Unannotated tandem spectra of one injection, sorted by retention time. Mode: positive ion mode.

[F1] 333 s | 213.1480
Peak, Mass, height
1, 84.964, 2
2, 97.079, 2
3, 109.079, 11
4, 110.086, 24
5, 111.088, 2
6, 123.093, 4
7, 128.952, 6
8, 193.139, 2
9, 211.144, 100
10, 213.150, 11

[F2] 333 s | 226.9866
Peak, Mass, height
1, 55.058, 4
2, 62.984, 100
3, 83.086, 3
4, 100.113, 17
5, 209.162, 2
6, 213.156, 2

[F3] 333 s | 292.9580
Peak, Mass, height
1, 60.083, 3
2, 84.967, 2
3, 103.041, 2
4, 128.957, 100
5, 132.103, 7
6, 162.113, 54

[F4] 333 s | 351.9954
Peak, Mass, height
1, 85.033, 4
2, 87.047, 4
3, 104.994, 13
4, 128.954, 100
5, 148.004, 13
6, 168.989, 9
7, 176.067, 9
8, 226.020, 40
9, 256.029, 13
10, 274.031, 30

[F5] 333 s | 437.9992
Peak, Mass, height
1, 128.955, 100
2, 129.967, 9
3, 169.993, 19
4, 191.973, 19
5, 234.926, 28
6, 239.145, 19
7, 273.975, 19
8, 285.966, 66
9, 287.940, 28
10, 305.949, 19

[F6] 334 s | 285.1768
Peak, Mass, height
1, 58.068, 43
2, 59.062, 50
3, 70.067, 43
4, 86.099, 50
5, 104.996, 50
6, 138.053, 100
7, 154.086, 100
8, 170.156, 50
9, 184.028, 50
10, 240.163, 100

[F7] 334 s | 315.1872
Peak, Mass, height
1, 95.011, 43
2, 97.032, 10
3, 125.022, 55
4, 138.025, 31
5, 154.086, 100
6, 184.096, 21
7, 249.985, 10
8, 252.052, 10
9, 266.019, 10
10, 282.052, 50

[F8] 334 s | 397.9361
Peak, Mass, height
1, 101.065, 50
2, 125.020, 50
3, 128.954, 100
4, 154.078, 100
5, 184.104, 50
6, 282.064, 100
7, 283.127, 50
8, 329.899, 50
9, 334.196, 50
10, 353.907, 50

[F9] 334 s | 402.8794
Peak, Mass, height
1, 114.095, 12
2, 128.952, 100
3, 139.085, 12
4, 163.124, 12
5, 217.124, 14
6, 234.913, 28
7, 237.120, 14
8, 274.914, 14
9, 340.182, 14
10, 340.877, 42

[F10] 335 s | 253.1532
Peak, Mass, height
1, 109.079, 10
2, 110.086, 81
3, 123.095, 5
4, 124.101, 5
5, 153.106, 100
6, 167.118, 13
7, 191.158, 8
8, 209.166, 56
9, 235.140, 8
10, 253.150, 92

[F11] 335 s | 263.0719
Peak, Mass, height
1, 78.985, 9
2, 83.035, 18
3, 101.010, 100
4, 104.994, 18
5, 110.087, 36
6, 132.102, 36
7, 143.054, 18
8, 153.102, 18
9, 253.153, 36
10, 263.070, 44

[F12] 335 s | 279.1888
Peak, Mass, height
1, 41.041, 2
2, 57.071, 13
3, 60.081, 1
4, 65.043, 1
5, 98.979, 8
6, 103.045, 1
7, 121.028, 2
8, 149.025, 100
9, 162.113, 27
10, 201.042, 7

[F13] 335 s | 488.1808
Peak, Mass, height
1, 125.022, 1
2, 184.104, 1
3, 229.096, 1
4, 242.007, 2
5, 242.154, 1
6, 324.001, 2
7, 326.074, 2
8, 327.077, 100
9, 327.975, 1
10, 488.175, 3

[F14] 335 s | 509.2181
Peak, Mass, height
1, 162.115, 4
2, 221.095, 4
3, 327.082, 31
4, 391.165, 4
5, 393.208, 4
6, 394.128, 4
7, 446.832, 4
8, 451.197, 8
9, 488.358, 8
10, 509.212, 100

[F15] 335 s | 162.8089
Peak, Mass, height
1, 43.022, 100
2, 44.025, 32
3, 59.076, 20
4, 60.085, 71
5, 61.089, 65
6, 85.033, 70
7, 86.035, 72
8, 102.096, 31
9, 103.098, 49
10, 104.048, 77

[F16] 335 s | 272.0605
Peak, Mass, height
1, 55.056, 10
2, 62.984, 10
3, 83.092, 10
4, 98.978, 10
5, 100.115, 100
6, 128.108, 15
7, 128.950, 10
8, 140.023, 10
9, 209.170, 15
10, 227.181, 25

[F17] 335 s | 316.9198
Peak, Mass, height
1, 86.095, 7
2, 100.111, 4
3, 128.109, 4
4, 128.957, 100
5, 140.026, 4
6, 197.028, 4
7, 209.175, 4
8, 227.141, 4
9, 234.920, 4
10, 284.054, 7

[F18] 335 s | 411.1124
Peak, Mass, height
1, 104.991, 11
2, 128.954, 11
3, 169.979, 11
4, 173.039, 21
5, 261.061, 11
6, 263.072, 21
7, 266.991, 11
8, 291.075, 32
9, 298.103, 21
10, 411.116, 100

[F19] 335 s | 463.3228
Peak, Mass, height
1, 73.049, 16
2, 147.070, 5
3, 162.120, 5
4, 234.911, 5
5, 237.163, 11
6, 249.155, 5
7, 274.916, 11
8, 341.017, 16
9, 342.017, 27
10, 463.319, 100

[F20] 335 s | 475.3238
Peak, Mass, height
1, 475.320, 100

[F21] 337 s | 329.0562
Peak, Mass, height
1, 41.042, 1
2, 57.037, 2
3, 69.035, 3
4, 97.031, 100
5, 104.970, 2
6, 138.972, 1
7, 164.988, 1
8, 194.999, 7
9, 237.007, 8
10, 327.076, 17

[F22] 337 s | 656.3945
Peak, Mass, height
1, 70.069, 4
2, 103.042, 10
3, 197.132, 4
4, 220.116, 4
5, 260.194, 4
6, 298.141, 6
7, 397.216, 8
8, 456.315, 6
9, 638.391, 4
10, 656.386, 100

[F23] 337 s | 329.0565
Peak, Mass, height
1, 57.036, 1
2, 69.035, 2
3, 97.031, 100
4, 104.971, 2
5, 138.974, 1
6, 164.990, 1
7, 195.001, 7
8, 237.012, 7
9, 327.077, 7
10, 329.057, 5

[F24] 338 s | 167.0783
Peak, Mass, height
1, 42.038, 86
2, 43.056, 86
3, 45.037, 86
4, 54.034, 86
5, 57.049, 100
6, 62.985, 100
7, 82.067, 100
8, 84.994, 100
9, 94.063, 100
10, 122.065, 100

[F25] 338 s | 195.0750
Peak, Mass, height
1, 78.036, 5
2, 92.053, 5
3, 93.059, 12
4, 94.067, 4
5, 106.033, 1
6, 108.047, 1
7, 120.047, 43
8, 134.052, 2
9, 149.073, 100
10, 195.077, 3

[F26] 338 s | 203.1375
Peak, Mass, height
1, 58.069, 4
2, 72.046, 33
3, 83.001, 3
4, 87.047, 2
5, 98.063, 8
6, 100.078, 100
7, 120.046, 5
8, 125.070, 10
9, 126.095, 14
10, 149.073, 11

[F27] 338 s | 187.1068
Peak, Mass, height
1, 58.068, 100
2, 59.076, 45
3, 60.081, 1
4, 84.084, 1
5, 128.071, 2
6, 187.109, 56

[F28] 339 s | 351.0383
Peak, Mass, height
1, 77.004, 1
2, 79.016, 1
3, 115.044, 1
4, 158.974, 1
5, 182.977, 3
6, 198.969, 15
7, 258.997, 2
8, 270.146, 1
9, 333.033, 1
10, 351.039, 100

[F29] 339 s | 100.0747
Peak, Mass, height
1, 41.032, 12
2, 42.038, 24
3, 43.022, 18
4, 44.017, 100
5, 55.055, 6
6, 57.074, 6
7, 58.032, 45
8, 59.066, 12
9, 69.039, 6
10, 80.060, 6

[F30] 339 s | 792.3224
Peak, Mass, height
1, 574.213, 1
2, 616.539, 1
3, 630.226, 1
4, 631.352, 1
5, 639.023, 1
6, 640.302, 1
7, 644.266, 1
8, 727.748, 1
9, 770.315, 23
10, 792.315, 100

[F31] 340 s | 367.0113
Peak, Mass, height
1, 97.031, 67
2, 130.065, 100
3, 144.083, 67
4, 156.081, 67
5, 202.087, 67
6, 223.158, 67
7, 230.084, 67
8, 263.006, 67
9, 332.125, 100
10, 333.176, 67

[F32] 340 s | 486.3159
Peak, Mass, height
1, 114.093, 65
2, 210.151, 89
3, 228.161, 41
4, 245.189, 23
5, 336.223, 16
6, 337.208, 57
7, 341.235, 16
8, 355.224, 48
9, 468.292, 46
10, 486.310, 100

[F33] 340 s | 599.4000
Peak, Mass, height
1, 114.093, 7
2, 210.153, 10
3, 337.213, 12
4, 341.240, 10
5, 355.222, 12
6, 358.279, 10
7, 468.295, 30
8, 486.313, 22
9, 581.384, 18
10, 599.395, 100

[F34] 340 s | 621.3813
Peak, Mass, height
1, 209.097, 1
2, 215.089, 1
3, 228.163, 1
4, 337.213, 1
5, 354.227, 1
6, 358.287, 3
7, 581.388, 6
8, 599.254, 4
9, 599.388, 12
10, 621.381, 100

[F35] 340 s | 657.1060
Peak, Mass, height
1, 97.031, 2
2, 145.061, 2
3, 237.009, 2
4, 329.057, 100
5, 599.385, 2
6, 621.357, 10

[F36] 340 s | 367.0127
Peak, Mass, height
1, 70.070, 33
2, 155.080, 67
3, 172.070, 67
4, 188.074, 67
5, 209.091, 67
6, 223.141, 100
7, 230.094, 67
8, 267.186, 67
9, 314.107, 67
10, 349.164, 67

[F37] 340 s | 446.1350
Peak, Mass, height
1, 58.067, 1
2, 69.035, 1
3, 97.034, 1
4, 118.090, 100
5, 237.016, 2
6, 329.059, 14

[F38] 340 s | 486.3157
Peak, Mass, height
1, 114.093, 49
2, 210.147, 65
3, 228.158, 61
4, 242.136, 27
5, 245.178, 22
6, 337.208, 58
7, 341.248, 24
8, 355.222, 65
9, 468.308, 66
10, 486.310, 100

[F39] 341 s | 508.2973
Peak, Mass, height
1, 114.093, 1
2, 210.157, 1
3, 245.172, 1
4, 311.048, 1
5, 337.208, 2
6, 341.245, 1
7, 355.219, 2
8, 468.308, 2
9, 486.307, 3
10, 508.292, 100

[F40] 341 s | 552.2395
Peak, Mass, height
1, 70.068, 7
2, 173.094, 100
3, 230.115, 35
4, 310.176, 6
5, 323.131, 18
6, 352.151, 12
7, 380.151, 49
8, 384.184, 16
9, 508.298, 57
10, 534.223, 6

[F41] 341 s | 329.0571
Peak, Mass, height
1, 57.036, 1
2, 69.035, 2
3, 97.031, 100
4, 104.970, 2
5, 138.974, 1
6, 164.990, 1
7, 195.001, 7
8, 237.011, 8
9, 329.054, 6

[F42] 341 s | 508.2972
Peak, Mass, height
1, 69.036, 3
2, 97.031, 100
3, 104.968, 2
4, 138.977, 2
5, 164.988, 2
6, 195.003, 13
7, 218.998, 2
8, 237.011, 17
9, 329.057, 11
10, 508.295, 76

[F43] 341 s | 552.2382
Peak, Mass, height
1, 70.067, 13
2, 173.092, 100
3, 230.113, 37
4, 323.137, 17
5, 352.154, 24
6, 380.154, 58
7, 384.190, 25
8, 508.295, 33
9, 534.223, 8
10, 552.233, 12

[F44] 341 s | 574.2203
Peak, Mass, height
1, 173.092, 3
2, 230.113, 1
3, 310.055, 1
4, 323.134, 1
5, 352.167, 1
6, 358.197, 1
7, 380.154, 3
8, 384.181, 1
9, 517.202, 1
10, 574.213, 100

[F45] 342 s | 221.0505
Peak, Mass, height
1, 43.019, 11
2, 55.058, 100
3, 59.054, 29
4, 73.048, 11
5, 83.050, 39
6, 95.061, 14
7, 101.060, 11
8, 104.968, 19
9, 121.002, 40
10, 221.051, 14

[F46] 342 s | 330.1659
Peak, Mass, height
1, 69.035, 6
2, 97.030, 100
3, 98.035, 92
4, 104.970, 5
5, 134.062, 5
6, 180.063, 6
7, 195.001, 9
8, 196.003, 9
9, 237.009, 10
10, 238.014, 11

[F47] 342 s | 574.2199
Peak, Mass, height
1, 449.232, 1
2, 572.443, 1
3, 574.220, 100

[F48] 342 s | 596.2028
Peak, Mass, height
1, 204.088, 3
2, 288.080, 3
3, 310.176, 4
4, 355.222, 3
5, 420.143, 3
6, 424.124, 3
7, 428.148, 4
8, 534.249, 3
9, 552.309, 3
10, 574.213, 100

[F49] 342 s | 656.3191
Peak, Mass, height
1, 184.077, 3
2, 310.167, 2
3, 329.054, 2
4, 331.194, 2
5, 335.999, 2
6, 448.294, 2
7, 594.352, 3
8, 596.197, 63
9, 620.226, 3
10, 656.311, 100

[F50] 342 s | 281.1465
Peak, Mass, height
1, 57.070, 2
2, 73.053, 3
3, 137.080, 5
4, 150.030, 3
5, 153.109, 3
6, 179.095, 5
7, 248.995, 5
8, 263.131, 5
9, 265.020, 8
10, 281.146, 100

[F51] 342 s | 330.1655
Peak, Mass, height
1, 70.039, 3
2, 97.029, 82
3, 98.033, 100
4, 134.060, 7
5, 138.976, 5
6, 180.065, 5
7, 194.999, 11
8, 196.005, 11
9, 237.007, 4
10, 238.014, 10

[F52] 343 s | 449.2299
Peak, Mass, height
1, 88.042, 18
2, 97.033, 25
3, 105.072, 18
4, 107.088, 61
5, 121.104, 18
6, 130.086, 18
7, 149.097, 100
8, 167.105, 25
9, 270.121, 25
10, 329.064, 31

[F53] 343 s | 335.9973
Peak, Mass, height
1, 87.977, 5
2, 90.060, 3
3, 123.082, 3
4, 127.034, 7
5, 128.037, 3
6, 134.070, 3
7, 155.056, 5
8, 162.090, 3
9, 169.989, 100
10, 213.037, 9

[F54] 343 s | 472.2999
Peak, Mass, height
1, 114.093, 49
2, 196.133, 89
3, 210.149, 12
4, 242.140, 21
5, 323.190, 61
6, 341.199, 20
7, 395.208, 100
8, 436.199, 12
9, 454.289, 37
10, 472.297, 63

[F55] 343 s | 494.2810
Peak, Mass, height
1, 86.103, 26
2, 196.141, 26
3, 242.142, 26
4, 323.200, 38
5, 358.272, 26
6, 380.253, 100
7, 381.166, 26
8, 454.292, 64
9, 472.169, 26
10, 472.303, 26

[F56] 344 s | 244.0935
Peak, Mass, height
1, 44.054, 4
2, 56.051, 4
3, 70.065, 5
4, 72.084, 100
5, 83.001, 4
6, 100.115, 13
7, 101.011, 5
8, 109.078, 5
9, 114.092, 4
10, 127.034, 4

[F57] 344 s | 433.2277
Peak, Mass, height
1, 72.083, 100
2, 97.031, 68
3, 142.049, 7
4, 176.102, 7
5, 191.057, 7
6, 237.014, 22
7, 314.974, 14
8, 337.038, 11
9, 340.986, 77
10, 433.228, 40

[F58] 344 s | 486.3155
Peak, Mass, height
1, 114.092, 100
2, 209.170, 25
3, 210.151, 75
4, 228.154, 33
5, 242.134, 42
6, 337.208, 94
7, 341.245, 33
8, 355.225, 46
9, 468.305, 42
10, 486.313, 77

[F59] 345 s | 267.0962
Peak, Mass, height
1, 65.042, 3
2, 85.030, 3
3, 92.050, 5
4, 98.982, 2
5, 102.056, 2
6, 120.047, 100
7, 146.066, 2
8, 162.061, 2
9, 162.993, 2
10, 178.072, 4

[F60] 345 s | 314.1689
Peak, Mass, height
1, 70.067, 40
2, 74.064, 6
3, 114.090, 6
4, 170.156, 8
5, 171.114, 18
6, 213.123, 18
7, 248.991, 6
8, 265.015, 12
9, 281.049, 100
10, 299.057, 6

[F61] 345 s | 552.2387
Peak, Mass, height
1, 70.067, 13
2, 155.084, 8
3, 173.094, 100
4, 184.079, 24
5, 230.116, 46
6, 323.132, 20
7, 352.161, 20
8, 380.154, 91
9, 384.187, 22
10, 534.227, 16

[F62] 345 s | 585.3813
Peak, Mass, height
1, 228.159, 7
2, 337.216, 7
3, 341.238, 7
4, 344.248, 7
5, 355.235, 7
6, 454.274, 7
7, 468.314, 10
8, 567.368, 17
9, 574.210, 26
10, 585.373, 100

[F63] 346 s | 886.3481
Peak, Mass, height
1, 468.323, 1
2, 567.358, 1
3, 585.363, 3
4, 886.340, 100

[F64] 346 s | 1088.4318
Peak, Mass, height
1, 74.935, 2
2, 868.326, 3
3, 875.962, 2
4, 877.393, 2
5, 884.074, 3
6, 886.118, 3
7, 886.340, 65
8, 886.691, 3
9, 1070.408, 3
10, 1088.419, 100

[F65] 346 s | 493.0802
Peak, Mass, height
1, 179.044, 2
2, 227.063, 3
3, 234.997, 6
4, 249.044, 25
5, 267.062, 2
6, 329.011, 4
7, 347.023, 100

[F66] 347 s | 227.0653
Peak, Mass, height
1, 55.057, 18
2, 80.050, 3
3, 83.086, 13
4, 94.030, 3
5, 100.115, 100
6, 108.047, 9
7, 113.035, 2
8, 136.041, 30
9, 167.121, 6
10, 179.046, 14

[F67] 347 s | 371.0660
Peak, Mass, height
1, 100.113, 6
2, 128.072, 11
3, 182.156, 11
4, 210.149, 70
5, 227.175, 21
6, 228.159, 10
7, 244.198, 10
8, 337.203, 7
9, 354.237, 8
10, 371.066, 100

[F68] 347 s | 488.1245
Peak, Mass, height
1, 113.038, 3
2, 164.997, 7
3, 179.046, 3
4, 213.017, 19
5, 227.067, 100
6, 325.039, 2

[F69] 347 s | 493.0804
Peak, Mass, height
1, 227.067, 8
2, 234.997, 5
3, 249.049, 27
4, 267.062, 1
5, 329.011, 3
6, 347.022, 100

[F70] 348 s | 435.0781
Peak, Mass, height
1, 55.057, 4
2, 83.051, 5
3, 100.111, 4
4, 111.047, 24
5, 114.093, 100
6, 132.107, 4
7, 210.145, 11
8, 242.138, 7
9, 337.092, 17
10, 373.232, 5

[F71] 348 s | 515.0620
Peak, Mass, height
1, 113.038, 2
2, 157.003, 2
3, 164.992, 8
4, 179.048, 9
5, 213.017, 31
6, 227.069, 100
7, 325.042, 5
8, 337.100, 2
9, 350.989, 74
10, 369.009, 13

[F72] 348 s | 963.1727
Peak, Mass, height
1, 227.069, 1
2, 315.106, 2
3, 347.028, 22
4, 493.077, 100
5, 639.134, 6
6, 671.045, 36
7, 817.106, 25

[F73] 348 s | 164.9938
Peak, Mass, height
1, 42.038, 11
2, 43.041, 11
3, 44.055, 11
4, 54.002, 11
5, 57.038, 39
6, 83.003, 13
7, 84.052, 13
8, 85.033, 100
9, 111.009, 26
10, 122.062, 13

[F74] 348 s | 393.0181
Peak, Mass, height
1, 85.031, 5
2, 97.030, 100
3, 113.042, 5
4, 136.039, 5
5, 164.994, 22
6, 179.046, 32
7, 195.003, 10
8, 227.071, 42
9, 237.009, 30
10, 393.018, 22

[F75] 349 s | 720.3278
Peak, Mass, height
1, 187.106, 5
2, 341.183, 10
3, 363.006, 7
4, 380.162, 7
5, 506.235, 7
6, 509.227, 12
7, 534.220, 67
8, 577.255, 20
9, 605.262, 100
10, 702.310, 7

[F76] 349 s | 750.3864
Peak, Mass, height
1, 229.111, 2
2, 480.218, 2
3, 482.271, 2
4, 534.210, 6
5, 605.255, 7
6, 715.330, 4
7, 720.367, 3
8, 732.350, 3
9, 733.355, 4
10, 750.383, 100

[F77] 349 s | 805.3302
Peak, Mass, height
1, 270.146, 1
2, 480.197, 2
3, 618.236, 2
4, 718.373, 2
5, 732.346, 2
6, 733.343, 2
7, 750.375, 21
8, 750.853, 2
9, 787.272, 2
10, 805.319, 100

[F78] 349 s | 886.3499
Peak, Mass, height
1, 347.012, 5
2, 416.002, 5
3, 552.180, 5
4, 600.204, 5
5, 716.277, 5
6, 740.068, 5
7, 766.451, 5
8, 787.268, 10
9, 805.319, 100
10, 883.580, 10

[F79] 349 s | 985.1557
Peak, Mass, height
1, 347.022, 6
2, 350.986, 2
3, 369.006, 4
4, 515.060, 27
5, 661.115, 4
6, 675.026, 4
7, 693.012, 47
8, 839.092, 100
9, 883.672, 4
10, 886.339, 37

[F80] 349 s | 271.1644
Peak, Mass, height
1, 69.073, 8
2, 70.069, 8
3, 110.074, 8
4, 114.095, 8
5, 125.072, 8
6, 126.078, 8
7, 127.098, 11
8, 139.087, 8
9, 209.127, 11
10, 271.165, 100

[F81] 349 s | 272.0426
Peak, Mass, height
1, 46.068, 4
2, 55.057, 4
3, 83.086, 28
4, 100.115, 100
5, 111.046, 5
6, 120.015, 8
7, 128.107, 16
8, 138.023, 25
9, 209.164, 20
10, 227.175, 18

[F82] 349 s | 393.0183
Peak, Mass, height
1, 69.039, 2
2, 97.030, 100
3, 120.999, 1
4, 164.988, 2
5, 195.001, 6
6, 219.000, 4
7, 237.007, 25
8, 255.023, 2
9, 375.017, 2
10, 393.015, 29

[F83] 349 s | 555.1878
Peak, Mass, height
1, 97.030, 100
2, 157.043, 16
3, 195.009, 24
4, 228.167, 16
5, 237.013, 43
6, 255.020, 16
7, 365.113, 16
8, 375.126, 16
9, 393.012, 68
10, 393.235, 39

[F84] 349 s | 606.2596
Peak, Mass, height
1, 210.081, 3
2, 241.120, 7
3, 285.142, 3
4, 303.148, 3
5, 437.156, 6
6, 555.179, 42
7, 555.321, 4
8, 556.222, 4
9, 570.226, 18
10, 588.235, 100

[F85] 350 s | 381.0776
Peak, Mass, height
1, 70.065, 53
2, 84.085, 35
3, 163.075, 35
4, 167.076, 35
5, 169.100, 35
6, 181.050, 35
7, 203.049, 88
8, 237.158, 71
9, 267.172, 100
10, 365.102, 53

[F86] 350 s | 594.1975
Peak, Mass, height
1, 252.078, 5
2, 328.231, 5
3, 337.210, 7
4, 343.161, 5
5, 344.146, 5
6, 361.152, 5
7, 362.162, 5
8, 388.116, 5
9, 430.127, 5
10, 594.190, 100

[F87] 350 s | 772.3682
Peak, Mass, height
1, 412.219, 19
2, 594.187, 100
3, 769.967, 19

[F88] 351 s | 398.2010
Peak, Mass, height
1, 70.070, 50
2, 82.070, 50
3, 101.059, 50
4, 110.062, 50
5, 173.092, 50
6, 182.132, 50
7, 202.063, 50
8, 280.129, 100
9, 340.143, 100
10, 398.200, 100

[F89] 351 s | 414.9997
Peak, Mass, height
1, 70.072, 5
2, 97.029, 93
3, 116.065, 5
4, 137.023, 26
5, 195.007, 16
6, 237.009, 100
7, 258.995, 16
8, 293.027, 11
9, 354.227, 11
10, 396.990, 26

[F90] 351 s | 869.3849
Peak, Mass, height
1, 159.066, 10
2, 225.093, 10
3, 255.131, 31
4, 273.143, 100
5, 291.153, 51
6, 449.170, 51
7, 467.195, 20
8, 721.296, 41
9, 739.323, 67
10, 852.156, 31

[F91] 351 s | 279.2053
Peak, Mass, height
1, 57.074, 14
2, 65.041, 2
3, 84.083, 16
4, 98.976, 16
5, 114.092, 2
6, 121.030, 2
7, 149.025, 100
8, 150.130, 5
9, 201.044, 10
10, 234.184, 2

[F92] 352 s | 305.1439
Peak, Mass, height
1, 60.058, 5
2, 70.067, 3
3, 96.081, 6
4, 114.093, 100
5, 115.097, 5
6, 130.099, 6
7, 149.026, 6
8, 200.091, 20
9, 214.140, 6
10, 305.143, 8

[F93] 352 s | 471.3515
Peak, Mass, height
1, 100.116, 7
2, 184.071, 5
3, 210.151, 18
4, 228.161, 7
5, 337.218, 7
6, 355.222, 5
7, 436.331, 24
8, 453.331, 7
9, 454.340, 39
10, 471.345, 100

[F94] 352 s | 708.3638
Peak, Mass, height
1, 191.044, 17
2, 254.155, 25
3, 340.161, 25
4, 354.240, 25
5, 369.212, 84
6, 454.352, 17
7, 471.342, 79
8, 565.258, 17
9, 575.295, 25
10, 593.304, 100

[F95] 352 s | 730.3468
Peak, Mass, height
1, 310.167, 1
2, 369.214, 1
3, 593.297, 2
4, 615.305, 1
5, 708.352, 2
6, 730.340, 100

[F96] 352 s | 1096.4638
Peak, Mass, height
1, 289.004, 1
2, 330.162, 1
3, 729.592, 2
4, 729.930, 3
5, 730.040, 2
6, 730.340, 100
7, 730.454, 2
8, 730.788, 3
9, 732.297, 2
10, 1096.458, 65

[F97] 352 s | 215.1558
Peak, Mass, height
1, 43.055, 20
2, 57.073, 15
3, 58.068, 22
4, 70.068, 32
5, 71.088, 44
6, 98.063, 14
7, 100.078, 50
8, 112.076, 23
9, 128.074, 23
10, 170.154, 100

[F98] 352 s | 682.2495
Peak, Mass, height
1, 102.090, 100
2, 185.045, 50
3, 248.003, 50
4, 259.085, 50
5, 404.170, 50
6, 422.107, 50
7, 422.239, 100
8, 456.193, 50
9, 481.167, 50
10, 535.884, 50

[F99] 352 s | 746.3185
Peak, Mass, height
1, 70.065, 6
2, 131.073, 3
3, 164.074, 3
4, 182.043, 3
5, 214.072, 12
6, 246.101, 6
7, 264.113, 3
8, 345.143, 3
9, 682.252, 24
10, 746.312, 100

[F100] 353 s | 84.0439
Peak, Mass, height
1, 41.043, 58
2, 41.902, 4
3, 42.037, 100
4, 43.058, 25
5, 44.013, 4
6, 46.008, 4
7, 54.004, 10
8, 55.021, 10
9, 56.054, 39
10, 66.039, 5

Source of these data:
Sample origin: Haliotis discus hannai
Instrument: ABI Sciex 5600 TripleTOF
Study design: Juvenile Pacific abalone were acclimated at 10 °C or 30 °C for 62 days, then exposed to acute 31 °C heat stress. Hepatopancreas metabolomes were compared before and after heat exposure to study metabolic adaptation to heat.
Sample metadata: treatment: 31 °C acute heat for 3 hours; method: positive ion mode, HILIC; acclimation: 30 °C for 62 days; material: hepatopancreas; chromatography: HILIC; Acquity UPLC BEH Amide (100 x 2.1mm, 1.7µm)
Study: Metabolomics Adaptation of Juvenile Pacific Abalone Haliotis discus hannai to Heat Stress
